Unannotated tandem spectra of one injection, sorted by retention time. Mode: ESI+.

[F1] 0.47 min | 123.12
Strong, 30-100%: 123.1169
Medium, 5-30%: 105.0338 108.0572
Weak, 0-5%: 105.0699 121.1012

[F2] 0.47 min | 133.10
Strong, 30-100%: 105.0702 133.1012
Medium, 5-30%: 115.0545
Weak, 0-5%: 103.0547

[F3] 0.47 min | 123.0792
Strong, 30-100%: 105.0338 123.0802
Weak, 0-5%: 104.9024 121.0531

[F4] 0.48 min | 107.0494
Strong, 30-100%: 105.0702 107.0494
Medium, 5-30%: 105.0452

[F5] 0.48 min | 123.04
Strong, 30-100%: 105.0338
Medium, 5-30%: 105.0451 105.0701 108.0571

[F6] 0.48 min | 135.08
Strong, 30-100%: 107.0859
Medium, 5-30%: 105.0703 107.0494 119.0856 135.0806
Weak, 0-5%: 109.0650 117.0702

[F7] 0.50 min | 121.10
Strong, 30-100%: 105.0702 121.1014
Medium, 5-30%: 103.0546 119.0858
Weak, 0-5%: 105.0452

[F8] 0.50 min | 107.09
Strong, 30-100%: 105.0451 105.0701
Weak, 0-5%: 102.0400

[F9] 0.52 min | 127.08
Strong, 30-100%: 109.1014
Medium, 5-30%: 109.0649
Weak, 0-5%: 109.0286

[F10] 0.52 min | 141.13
Strong, 30-100%: 123.0810 123.1170 141.1272

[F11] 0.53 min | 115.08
Strong, 30-100%: 108.9585 109.9590

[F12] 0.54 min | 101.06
Strong, 30-100%: 100.9571 101.0601 101.0789
Medium, 5-30%: 101.1155
Weak, 0-5%: 100.9889

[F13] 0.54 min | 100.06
Strong, 30-100%: 100.0761
Medium, 5-30%: 100.1124
Weak, 0-5%: 100.0247

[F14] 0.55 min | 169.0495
Strong, 30-100%: 141.0545 169.0494
Medium, 5-30%: 109.0287 109.0650 111.0443 123.0806 125.0598 126.0312 151.0752 154.0260

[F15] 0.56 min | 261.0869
Strong, 30-100%: 170.0599 188.0705
Medium, 5-30%: 145.0760
Weak, 0-5%: 132.1020 142.0652 149.0233

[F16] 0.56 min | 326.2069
Strong, 30-100%: 183.1491 213.1232
Medium, 5-30%: 116.0708 211.1440
Weak, 0-5%: 126.0550

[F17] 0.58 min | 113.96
Strong, 30-100%: 113.9639
Weak, 0-5%: 103.0244 108.9591

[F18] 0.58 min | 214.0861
Strong, 30-100%: 154.0650 168.0807
Medium, 5-30%: 169.0882 170.0970 172.0756 196.0760 214.0862
Weak, 0-5%: 116.9660 117.9662 196.1043

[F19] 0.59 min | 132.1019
Strong, 30-100%: 113.9640
Medium, 5-30%: 107.0257 122.0193 132.1019
Weak, 0-5%: 103.0543 121.0230

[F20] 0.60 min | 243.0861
Strong, 30-100%: 140.0467 155.0702 181.0494 193.0495 207.0651
Medium, 5-30%: 123.0441 137.0597 165.0545 195.0651 225.0757

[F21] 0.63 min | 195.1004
Strong, 30-100%: 135.0805 149.0961 177.0907 195.1006
Medium, 5-30%: 107.0493 107.0858 121.1011 131.0858 153.0911 177.0543

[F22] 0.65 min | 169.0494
Strong, 30-100%: 109.0287 141.0546 169.0495
Medium, 5-30%: 109.0651 111.0080 111.0443 123.0806 126.0313 151.0754 154.0260

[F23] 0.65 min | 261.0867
Strong, 30-100%: 170.0599 188.0705
Medium, 5-30%: 145.0759
Weak, 0-5%: 142.0651

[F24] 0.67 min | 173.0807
Strong, 30-100%: 109.0651 113.0599 127.0754 137.0596 155.1066
Medium, 5-30%: 109.1015 111.0444 149.9404 155.0701 173.0801

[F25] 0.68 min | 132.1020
Strong, 30-100%: 113.9639 122.0194
Medium, 5-30%: 107.0256 121.0231 132.1015
Weak, 0-5%: 103.0545 105.0582 108.0336 112.0177 117.0575

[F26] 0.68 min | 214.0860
Strong, 30-100%: 154.0650 168.0807
Medium, 5-30%: 169.0882 170.0968 172.0757 196.0756 214.0864
Weak, 0-5%: 116.9667 117.9662 167.0725

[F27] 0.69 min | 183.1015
Strong, 30-100%: 123.0805 125.0598 137.0960 155.1065 165.0909 183.1022
Medium, 5-30%: 113.9639 119.0857 127.0754 147.0804

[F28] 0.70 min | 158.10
Strong, 30-100%: 158.0964
Medium, 5-30%: 106.9922 125.0026 143.0729
Weak, 0-5%: 111.9684 117.0574 117.0701 130.0652 140.0791 141.0699

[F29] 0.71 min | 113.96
Strong, 30-100%: 113.9639
Medium, 5-30%: 108.9585

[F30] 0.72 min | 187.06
Strong, 30-100%: 123.0805 127.0390 155.0337
Medium, 5-30%: 105.0702 109.0284 141.0545 141.0911 151.0753 169.0858 187.0607

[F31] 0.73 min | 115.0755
Strong, 30-100%: 115.0756
Weak, 0-5%: 101.0197

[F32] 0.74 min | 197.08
Strong, 30-100%: 125.0597 151.0389 179.0700 197.0798
Medium, 5-30%: 109.0649 133.1011 137.0960 151.0750 151.1119 179.1063

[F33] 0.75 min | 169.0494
Strong, 30-100%: 109.0287 141.0545 169.0494
Medium, 5-30%: 109.0650 111.0078 111.0443 123.0806 126.0312 154.0259
Weak, 0-5%: 151.0753

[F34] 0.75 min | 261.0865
Strong, 30-100%: 170.0599 188.0705
Medium, 5-30%: 145.0759
Weak, 0-5%: 142.0651

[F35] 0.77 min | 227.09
Strong, 30-100%: 167.0701
Medium, 5-30%: 107.0495 109.1015 123.0805 125.0962 151.1116 155.0703 181.0492 209.0807 227.0915

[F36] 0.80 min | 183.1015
Strong, 30-100%: 123.0805 125.0598 137.0960 165.0909 183.1019
Medium, 5-30%: 109.1015 113.9639 119.0857 147.0804 155.1065

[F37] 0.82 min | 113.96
Strong, 30-100%: 113.9639
Medium, 5-30%: 108.9587

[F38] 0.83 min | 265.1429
Strong, 30-100%: 119.0857 135.0803 159.1167 165.0909 175.0753 175.1115 187.1115 201.1272 203.1063 265.1420

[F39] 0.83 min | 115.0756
Strong, 30-100%: 115.0756
Weak, 0-5%: 111.0438

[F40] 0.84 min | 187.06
Strong, 30-100%: 127.0390 155.0337
Medium, 5-30%: 109.0287 123.0805 141.0546 151.0751
Weak, 0-5%: 105.0701 141.0910 169.0858 187.0604

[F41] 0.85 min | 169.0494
Strong, 30-100%: 109.0287 141.0545 169.0494
Medium, 5-30%: 109.0650 111.0079 111.0443 123.0806 126.0312 154.0260
Weak, 0-5%: 125.0597

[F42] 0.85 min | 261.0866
Strong, 30-100%: 170.0599 188.0705
Medium, 5-30%: 145.0759
Weak, 0-5%: 142.0650

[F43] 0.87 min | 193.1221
Strong, 30-100%: 105.0702 107.0860 133.0647 133.1012 135.0803 147.0801 147.1167 175.1113 193.1217
Medium, 5-30%: 169.9741

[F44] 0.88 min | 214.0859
Strong, 30-100%: 154.0650 168.0807
Medium, 5-30%: 169.0883 170.0965 172.0756 196.0757 214.0862
Weak, 0-5%: 117.9665 167.0727

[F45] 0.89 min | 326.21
Strong, 30-100%: 183.1492 213.1232
Medium, 5-30%: 116.0709 211.1438
Weak, 0-5%: 126.0550

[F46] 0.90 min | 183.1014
Strong, 30-100%: 123.0806 125.0599 137.0961 147.0804 165.0910 183.1028
Medium, 5-30%: 113.9640 119.0857 123.0442 155.1066

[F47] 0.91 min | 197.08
Strong, 30-100%: 151.0389 179.0701
Medium, 5-30%: 109.0650 125.0599 133.1012 137.0961 151.0752 161.0964 179.1061 197.0801

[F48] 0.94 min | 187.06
Strong, 30-100%: 127.0391 155.0338
Medium, 5-30%: 109.0287 123.0806 141.0545 151.0753 187.0604
Weak, 0-5%: 141.0909 169.0497 169.0856

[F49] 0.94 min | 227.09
Strong, 30-100%: 167.0701
Medium, 5-30%: 109.1014 123.0804 125.0598 125.0960 151.1115 155.0699 177.0549 181.0493 209.0808

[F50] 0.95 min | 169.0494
Strong, 30-100%: 109.0287 141.0546 169.0494
Medium, 5-30%: 111.0079 125.0598 126.0312 154.0259
Weak, 0-5%: 109.0652 111.0443 123.0807

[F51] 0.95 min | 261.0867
Strong, 30-100%: 170.0599 188.0705
Medium, 5-30%: 145.0759
Weak, 0-5%: 142.0650

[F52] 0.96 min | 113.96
Strong, 30-100%: 113.9639
Medium, 5-30%: 108.9584

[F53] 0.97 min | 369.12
Strong, 30-100%: 175.0389 207.0651
Medium, 5-30%: 119.0492 147.0441
Weak, 0-5%: 127.0390 213.1234

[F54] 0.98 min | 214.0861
Strong, 30-100%: 154.0651 168.0807
Medium, 5-30%: 169.0884 170.0963 172.0756 196.0757 214.0862
Weak, 0-5%: 130.0654 167.0725

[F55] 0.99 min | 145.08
Strong, 30-100%: 118.0654 122.0194
Weak, 0-5%: 104.0089 116.9661 117.0700 121.9662

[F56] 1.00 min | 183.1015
Strong, 30-100%: 113.9640 123.0806 125.0599 137.0961 147.0804 165.0910 183.1032
Medium, 5-30%: 119.0858 123.0443 155.1066

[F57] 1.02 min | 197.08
Strong, 30-100%: 151.0389 179.0702
Medium, 5-30%: 109.1016 125.0598 133.1012 137.0960 151.0751 151.1116 179.1059 197.0804

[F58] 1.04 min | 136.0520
Strong, 30-100%: 105.0371 108.0892 128.9860
Medium, 5-30%: 110.9755 116.0491 118.0741 124.9907 125.0540 126.1106

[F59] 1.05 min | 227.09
Strong, 30-100%: 167.0702
Medium, 5-30%: 109.0652 109.1014 123.0806 125.0600 155.0701 178.0625 181.0494 209.0811 209.1537

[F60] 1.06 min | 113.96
Strong, 30-100%: 113.9640
Medium, 5-30%: 108.9587

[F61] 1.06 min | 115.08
Strong, 30-100%: 110.9760

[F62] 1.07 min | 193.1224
Strong, 30-100%: 105.0702 133.1013 135.0805 147.1169 175.1119 193.1219
Medium, 5-30%: 107.0860 119.0859 133.0646 169.9736

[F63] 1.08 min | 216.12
Strong, 30-100%: 181.0858
Medium, 5-30%: 133.0074 135.0802 139.0755 153.0908 163.0753 192.9478 198.1485 199.0965
Weak, 0-5%: 170.0800

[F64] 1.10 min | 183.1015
Strong, 30-100%: 113.9639 123.0442 123.0805 125.0598 137.0960 155.1065 165.0909 183.1028
Medium, 5-30%: 119.0857 147.0804

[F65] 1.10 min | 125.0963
Strong, 30-100%: 107.0858 125.0962
Medium, 5-30%: 105.0701 107.0495 109.0650 110.0366 111.0440

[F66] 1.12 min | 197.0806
Strong, 30-100%: 151.0389 179.0702
Medium, 5-30%: 125.0598 151.0746 179.1054 197.0806
Weak, 0-5%: 133.1013 137.0596 137.0961 151.1118

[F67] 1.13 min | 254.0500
Strong, 30-100%: 116.9664 185.0286
Medium, 5-30%: 213.0230 231.0326
Weak, 0-5%: 128.9661 170.9771 208.0444 213.0420 231.0531

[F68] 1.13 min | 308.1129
Strong, 30-100%: 130.0652 244.0967
Medium, 5-30%: 118.0653 152.0569 158.0601 172.0759 184.0759 198.0910 262.1074 308.1153

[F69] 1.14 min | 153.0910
Strong, 30-100%: 107.0858 111.0443 125.0598 135.0805 153.0909
Medium, 5-30%: 109.1014 110.0365 111.0808 125.0961 135.1168

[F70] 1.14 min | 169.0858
Strong, 30-100%: 107.0858 123.0805 151.0753 169.0860
Medium, 5-30%: 105.0701 109.0651 123.1169 125.0598 141.0546 151.1116

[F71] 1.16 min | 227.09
Strong, 30-100%: 167.0702
Medium, 5-30%: 121.1014 123.0806 155.0702 178.0624 181.0494 181.0856 209.0811 209.1156 227.0890

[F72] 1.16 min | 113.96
Strong, 30-100%: 113.9639
Medium, 5-30%: 108.9587

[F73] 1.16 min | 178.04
Strong, 30-100%: 114.0375
Medium, 5-30%: 119.0530
Weak, 0-5%: 132.0113 172.9535

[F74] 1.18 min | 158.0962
Strong, 30-100%: 106.9923 125.0027 158.0964
Medium, 5-30%: 111.9686 143.0729
Weak, 0-5%: 102.0917 112.0842 131.0855 140.0791

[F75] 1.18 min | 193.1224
Strong, 30-100%: 133.1012 135.0805 147.1167 193.1218
Medium, 5-30%: 105.0702 119.0858 147.0799 161.0594 169.9733 175.1114

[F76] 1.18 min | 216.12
Strong, 30-100%: 181.0858
Medium, 5-30%: 135.0804 139.0753 163.0752 192.9480 198.1488 199.0965
Weak, 0-5%: 153.0908 170.0791 175.0276

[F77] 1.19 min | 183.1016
Strong, 30-100%: 113.9639 123.0442 123.0805 125.0598 137.0960 155.1065 165.0910 183.1034
Medium, 5-30%: 119.0857 147.0803

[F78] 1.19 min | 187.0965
Strong, 30-100%: 123.0806 151.0753
Medium, 5-30%: 105.0702 141.0909 169.0860 187.0965
Weak, 0-5%: 125.0599 127.0757 129.1023 133.0650

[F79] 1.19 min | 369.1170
Strong, 30-100%: 175.0390 207.0651
Medium, 5-30%: 147.0441 213.1231
Weak, 0-5%: 119.0491 127.0391

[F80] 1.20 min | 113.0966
Strong, 30-100%: 113.0964
Weak, 0-5%: 100.3203 102.5127

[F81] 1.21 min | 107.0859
Strong, 30-100%: 105.0702 107.0858
Weak, 0-5%: 105.0454

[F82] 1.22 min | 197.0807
Strong, 30-100%: 125.0598 151.0389 179.0702
Medium, 5-30%: 137.0961 151.0747 179.1057 197.0807
Weak, 0-5%: 133.1012 161.0960 182.0573

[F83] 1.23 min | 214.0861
Strong, 30-100%: 154.0651 168.0808
Medium, 5-30%: 104.1073 155.1065 169.0879 170.0967 172.0759 191.0049 196.0755 214.0863

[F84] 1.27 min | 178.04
Strong, 30-100%: 114.0375
Medium, 5-30%: 119.0530
Weak, 0-5%: 132.0112 172.9531

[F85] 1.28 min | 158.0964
Strong, 30-100%: 125.0026 158.0964
Medium, 5-30%: 106.9923 143.0729
Weak, 0-5%: 102.0919 111.9684 117.0575 117.0701 130.0649 138.0617

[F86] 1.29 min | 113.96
Strong, 30-100%: 113.9639
Medium, 5-30%: 108.9585

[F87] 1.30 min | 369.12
Strong, 30-100%: 175.0389 207.0650
Medium, 5-30%: 147.0438 213.1235
Weak, 0-5%: 119.0495 127.0393

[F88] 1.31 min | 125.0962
Strong, 30-100%: 107.0858 125.0962
Medium, 5-30%: 105.0702
Weak, 0-5%: 107.0494 109.0648 111.0443

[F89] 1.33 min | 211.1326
Strong, 30-100%: 109.0650 133.1012 135.0804 151.1115 153.0909 169.1221
Medium, 5-30%: 107.0857 175.1114 193.1221 211.1288

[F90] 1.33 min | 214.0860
Strong, 30-100%: 154.0650 168.0807
Medium, 5-30%: 155.1065 169.0883 170.0961 172.0754 196.0756 214.0861
Weak, 0-5%: 130.0650 167.0725

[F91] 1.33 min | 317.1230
Strong, 30-100%: 194.0572 197.0807 209.0809 263.0911
Medium, 5-30%: 167.0702 178.0624 182.0575 185.0808 221.0809 235.0964

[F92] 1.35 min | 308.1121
Strong, 30-100%: 130.0652 244.0966
Medium, 5-30%: 118.0652 158.0599 172.0755 184.0752 198.0911 226.0860 262.1074 308.1140

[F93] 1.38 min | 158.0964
Strong, 30-100%: 106.9923 125.0026 158.0964
Medium, 5-30%: 143.0728
Weak, 0-5%: 102.0914 111.9686 112.0844 117.0575 130.0651 140.0784

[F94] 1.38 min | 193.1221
Strong, 30-100%: 105.0702 133.1011 135.0804 147.1168 169.9735 175.1124 193.1213
Medium, 5-30%: 119.0493 119.0857 161.0597

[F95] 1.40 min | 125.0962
Strong, 30-100%: 107.0858 125.0962
Medium, 5-30%: 105.0702 111.0444
Weak, 0-5%: 107.0495 109.0651 110.0365

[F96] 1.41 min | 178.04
Strong, 30-100%: 114.0375
Medium, 5-30%: 119.0529
Weak, 0-5%: 132.0116 172.9529 178.0364

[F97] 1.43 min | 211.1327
Strong, 30-100%: 109.0651 133.1011 135.0804 151.1116 153.0909 169.1222
Medium, 5-30%: 175.1117 193.0845 193.1222 211.1295

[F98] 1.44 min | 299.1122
Strong, 30-100%: 192.0781 194.0573 251.0911
Medium, 5-30%: 197.0811 209.0807 223.0962 235.0964 236.0677 263.0915 281.1361

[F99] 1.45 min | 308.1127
Strong, 30-100%: 130.0652 244.0966
Medium, 5-30%: 118.0654 158.0601 172.0757 198.0910 226.0861 262.1068 308.1136
Weak, 0-5%: 184.0753

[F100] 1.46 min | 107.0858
Strong, 30-100%: 105.0702 107.0859
Weak, 0-5%: 103.0547 105.0453

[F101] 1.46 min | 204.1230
Strong, 30-100%: 123.0806 139.9820 141.0909 158.1174 169.0858 187.0963
Medium, 5-30%: 113.1158 130.1426 145.1122 151.0754

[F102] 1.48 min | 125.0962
Strong, 30-100%: 107.0858 125.0962
Medium, 5-30%: 105.0701 111.0446
Weak, 0-5%: 109.0651

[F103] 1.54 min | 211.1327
Strong, 30-100%: 109.0651 135.0804 151.1116 153.0909 169.1221
Medium, 5-30%: 133.1013 175.1116 193.1223 200.9185 211.1297

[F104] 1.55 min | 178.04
Strong, 30-100%: 114.0374
Medium, 5-30%: 119.0529
Weak, 0-5%: 118.0684 172.9530 178.0361

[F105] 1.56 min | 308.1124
Strong, 30-100%: 130.0651 244.0965
Medium, 5-30%: 118.0651 158.0599 172.0755 198.0911 226.0859 262.1071 308.1138
Weak, 0-5%: 184.0756

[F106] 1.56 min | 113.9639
Strong, 30-100%: 113.9639
Medium, 5-30%: 108.9587

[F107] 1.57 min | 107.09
Strong, 30-100%: 105.0703
Medium, 5-30%: 105.0451

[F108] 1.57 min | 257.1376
Strong, 30-100%: 133.0648 137.0596 165.0910
Medium, 5-30%: 105.0701 144.1017 163.0752 175.0753 193.0859 203.1066 257.1355

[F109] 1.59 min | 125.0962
Strong, 30-100%: 107.0858 125.0961
Medium, 5-30%: 105.0701 109.0649 111.0444

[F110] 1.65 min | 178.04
Strong, 30-100%: 114.0374
Medium, 5-30%: 119.0529
Weak, 0-5%: 178.0370

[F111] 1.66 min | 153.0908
Strong, 30-100%: 107.0859 109.1015 111.0443 111.0807 125.0598 125.0961 135.0805 135.1166 153.0910
Medium, 5-30%: 109.0650

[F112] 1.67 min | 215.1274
Strong, 30-100%: 109.1014 127.1119 137.0959 151.1116 155.1065 179.1066 197.1179
Medium, 5-30%: 133.1012 154.1226 215.1258

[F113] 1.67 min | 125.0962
Strong, 30-100%: 107.0858 125.0962
Medium, 5-30%: 105.0701 109.0655
Weak, 0-5%: 107.0495

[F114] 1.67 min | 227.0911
Strong, 30-100%: 140.0467 155.0702 167.0702 181.0494 209.0809
Medium, 5-30%: 123.0441 123.0806 151.1117 209.1143 227.0920

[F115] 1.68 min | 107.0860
Strong, 30-100%: 105.0702 107.0858
Weak, 0-5%: 103.0544 105.0452

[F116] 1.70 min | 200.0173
Strong, 30-100%: 194.9434
Medium, 5-30%: 123.0805 176.9325 176.9811 177.0224 195.0327 200.0177
Weak, 0-5%: 128.9509 165.0909 183.1019

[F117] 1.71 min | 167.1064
Strong, 30-100%: 105.0339 107.0858 109.0651 121.1013 149.0960 167.1064
Medium, 5-30%: 121.0648 125.0961 131.0857 149.0597

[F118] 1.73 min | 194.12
Strong, 30-100%: 120.0809
Medium, 5-30%: 135.0440 141.9704 170.9730 194.1174
Weak, 0-5%: 103.0544 135.0805 136.1117 142.9785

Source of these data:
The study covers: Homo sapiens, Felis catus
MS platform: qExactive
Method: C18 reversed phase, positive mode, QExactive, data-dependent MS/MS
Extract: 70% methanol swab extract
Title: Fermentation Festival Samples GNPS
MassIVE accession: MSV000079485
